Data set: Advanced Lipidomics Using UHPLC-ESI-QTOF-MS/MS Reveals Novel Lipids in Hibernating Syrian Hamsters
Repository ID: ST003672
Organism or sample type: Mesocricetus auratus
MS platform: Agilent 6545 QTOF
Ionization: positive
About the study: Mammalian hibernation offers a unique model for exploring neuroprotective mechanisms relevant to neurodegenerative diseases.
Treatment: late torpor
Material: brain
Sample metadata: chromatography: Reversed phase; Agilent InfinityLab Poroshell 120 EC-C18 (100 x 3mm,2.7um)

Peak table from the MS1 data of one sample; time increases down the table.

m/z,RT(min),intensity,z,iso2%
313.024,16.23,9.7e2,-,-
157.170,16.25,2.1e3,-,-
199.187,16.25,9.1e2,-,-
440.358,16.25,7.1e2,-,-
108.081,16.25,6.8e2,-,-
604.978,16.25,5.9e2,-,-
509.415,16.25,4.6e2,-,-
771.959,16.25,4.5e2,-,-
300.202,16.27,1.9e3,-,-
272.258,16.27,9.2e2,-,-
894.846,16.27,7.7e2,-,-
227.215,16.27,5.5e2,-,-
436.267,16.27,5.1e2,-,-
566.983,16.27,5.0e2,-,-
295.048,16.27,4.5e2,-,-
256.299,16.28,7.0e2,-,-
466.367,16.28,5.6e2,-,-
297.204,16.28,4.8e2,-,-
533.975,16.28,4.4e2,-,-
339.038,16.30,5.1e2,-,-
936.879,16.32,1.2e3,1,-
183.185,16.32,6.3e2,-,-
392.356,16.32,5.1e2,-,-
564.359,16.33,1.5e3,-,-
367.033,16.33,7.0e2,-,-
689.523,16.33,5.7e2,-,-
246.951,16.33,5.4e2,-,-
270.315,16.33,5.0e2,-,-
571.428,16.33,4.4e2,-,-
140.143,16.35,9.3e2,-,-
477.310,16.35,6.8e2,-,-
151.123,16.35,5.7e2,-,-
667.644,16.35,5.2e2,-,-
179.118,16.35,4.6e2,-,-
606.459,16.35,4.5e2,-,-
381.340,16.37,6.2e2,-,-
736.996,16.37,5.7e2,-,-
591.023,16.38,1.1e3,-,-
226.988,16.38,1.1e3,-,-
344.298,16.38,5.9e2,-,-
320.294,16.38,5.9e2,-,-
280.997,16.38,5.3e2,-,-
987.905,16.38,5.2e2,-,-
898.973,16.38,5.1e2,-,-
673.529,16.38,4.9e2,-,-
214.253,16.40,1.8e3,-,-
227.000,16.40,1.2e3,-,-
212.201,16.40,8.8e2,-,-
343.132,16.40,5.4e2,-,-
184.133,16.40,5.3e2,-,-
258.279,16.40,4.7e2,-,-
525.015,16.42,6.9e2,-,-
349.020,16.42,6.3e2,-,-
168.149,16.42,4.4e2,-,-
465.388,16.43,7.3e2,-,-
961.891,16.43,7.1e2,1,-
810.972,16.43,5.3e2,-,-
895.850,16.43,4.9e2,-,-
944.908,16.43,4.4e2,-,-
613.476,16.45,5.3e2,-,-
935.875,16.47,1.8e3,-,-
503.007,16.47,8.7e2,-,-
279.159,16.47,7.1e2,-,-
229.002,16.47,5.9e2,-,-
697.652,16.47,4.6e2,-,-
384.295,16.48,4.9e2,-,-
142.158,16.48,4.8e2,-,-
187.032,16.48,4.8e2,-,-
198.993,16.50,1.4e3,-,-
414.981,16.50,6.0e2,-,-
306.306,16.52,5.5e2,-,-
624.619,16.52,5.0e2,-,-
566.429,16.52,4.5e2,-,-
457.289,16.53,6.1e2,-,-
240.153,16.53,5.7e2,-,-
165.138,16.53,5.0e2,-,-
879.813,16.53,4.4e2,-,-
224.212,16.55,6.6e2,-,-
988.914,16.55,6.2e2,-,-
604.958,16.55,4.9e2,-,-
680.480,16.55,4.9e2,-,-
696.437,16.55,4.8e2,-,-
355.368,16.57,1.0e3,-,-
402.233,16.57,4.7e2,-,-
110.084,16.58,8.9e2,-,-
558.436,16.58,6.4e2,-,-
494.566,16.58,4.8e2,-,-
298.962,16.58,4.5e2,-,-
108.081,16.60,5.7e2,-,-
616.467,16.60,5.1e2,-,-
157.974,16.60,4.9e2,-,-
357.147,16.62,1.4e3,-,-
227.215,16.62,6.3e2,-,-
343.131,16.62,5.2e2,-,-
620.950,16.62,4.4e2,-,-
565.362,16.62,4.4e2,-,-
436.999,16.63,1.5e3,-,-
433.284,16.63,7.3e2,-,-
179.035,16.63,5.4e2,-,-
787.019,16.63,4.6e2,-,-
519.378,16.63,4.4e2,-,-
398.232,16.65,1.1e3,-,-
732.546,16.65,9.5e2,-,-
454.373,16.65,5.6e2,-,-
179.117,16.65,5.5e2,-,-
760.578,16.65,5.0e2,-,-
273.185,16.65,4.9e2,-,-
128.125,16.67,1.3e3,-,-
226.992,16.67,1.0e3,-,-
519.002,16.67,8.6e2,-,-
228.196,16.67,6.0e2,-,-
383.028,16.67,5.9e2,-,-
506.960,16.68,6.4e2,-,-
823.749,16.68,4.5e2,-,-
178.134,16.70,1.2e3,-,-
185.168,16.70,8.5e2,-,-
282.253,16.70,5.9e2,-,-
440.358,16.70,5.7e2,-,-
137.107,16.70,4.9e2,-,-
246.951,16.72,6.4e2,-,-
270.315,16.72,5.9e2,-,-
528.436,16.72,5.5e2,-,-
297.202,16.72,5.4e2,-,-
142.158,16.72,4.5e2,-,-
197.163,16.72,4.4e2,-,-
686.982,16.73,9.2e2,-,-
154.141,16.73,7.5e2,-,-
361.223,16.73,5.5e2,-,-
458.329,16.73,4.7e2,-,-
227.001,16.75,1.0e3,-,-
167.964,16.75,5.9e2,-,-
258.280,16.75,4.5e2,-,-
234.185,16.77,1.2e3,-,-
296.295,16.77,7.5e2,-,-
521.336,16.77,5.9e2,-,-
528.409,16.77,4.6e2,-,-
453.344,16.77,4.5e2,-,-
187.031,16.78,4.6e2,-,-
494.566,16.80,5.5e2,-,-
485.440,16.80,4.9e2,-,-
538.397,16.80,4.8e2,-,-
185.168,16.82,8.9e2,-,-
476.306,16.83,2.1e3,-,-
379.281,16.83,6.2e2,-,-
358.367,16.83,6.0e2,-,-
566.428,16.83,4.6e2,-,-
759.652,16.83,4.4e2,-,-
976.910,16.85,6.4e2,-,-
138.091,16.85,6.2e2,-,-
506.959,16.85,5.7e2,-,-
327.201,16.87,1.4e3,-,-
465.331,16.87,7.0e2,-,-
699.595,16.87,5.5e2,-,-
399.235,16.87,4.7e2,-,-
200.988,16.87,4.5e2,-,-
432.280,16.88,3.0e3,-,-
144.102,16.88,6.4e2,-,-
852.785,16.88,4.7e2,-,-
424.956,16.88,4.6e2,-,-
142.159,16.90,6.0e2,-,-
430.293,16.90,5.8e2,-,-
760.577,16.90,5.4e2,-,-
227.216,16.90,5.4e2,-,-
339.038,16.90,4.9e2,-,-
457.288,16.90,4.8e2,-,-
934.880,16.90,4.6e2,-,-
911.010,16.92,4.8e2,-,-
321.227,16.92,4.6e2,-,-
929.793,16.93,3.2e3,1,27
913.819,16.93,3.1e3,1,24
230.248,16.93,1.0e3,-,-
534.996,16.93,7.9e2,-,-
484.385,16.93,6.6e2,-,-
726.997,16.93,4.9e2,-,-
170.998,16.95,5.2e2,-,-
160.133,16.95,4.5e2,-,-
392.355,16.97,5.5e2,-,-
361.365,16.97,5.0e2,-,-
960.896,16.97,4.8e2,-,-
637.624,16.97,4.7e2,-,-
553.528,16.97,4.4e2,-,-
110.084,16.98,9.7e2,-,-
119.089,16.98,6.4e2,-,-
1001.921,16.98,6.1e2,1,-
214.012,16.98,5.9e2,-,-
179.118,16.98,5.6e2,-,-
297.986,17.00,8.5e2,-,-
465.388,17.00,7.5e2,-,-
898.971,17.00,5.1e2,-,-
318.279,17.02,7.8e2,-,-
351.194,17.02,5.6e2,-,-
737.540,17.02,5.6e2,-,-
341.397,17.02,5.5e2,-,-
484.412,17.02,4.9e2,-,-
697.651,17.02,4.6e2,-,-
388.317,17.03,1.4e3,-,-
689.020,17.03,8.0e2,-,-
157.974,17.03,6.0e2,-,-
151.122,17.03,5.1e2,-,-
528.409,17.03,4.9e2,-,-
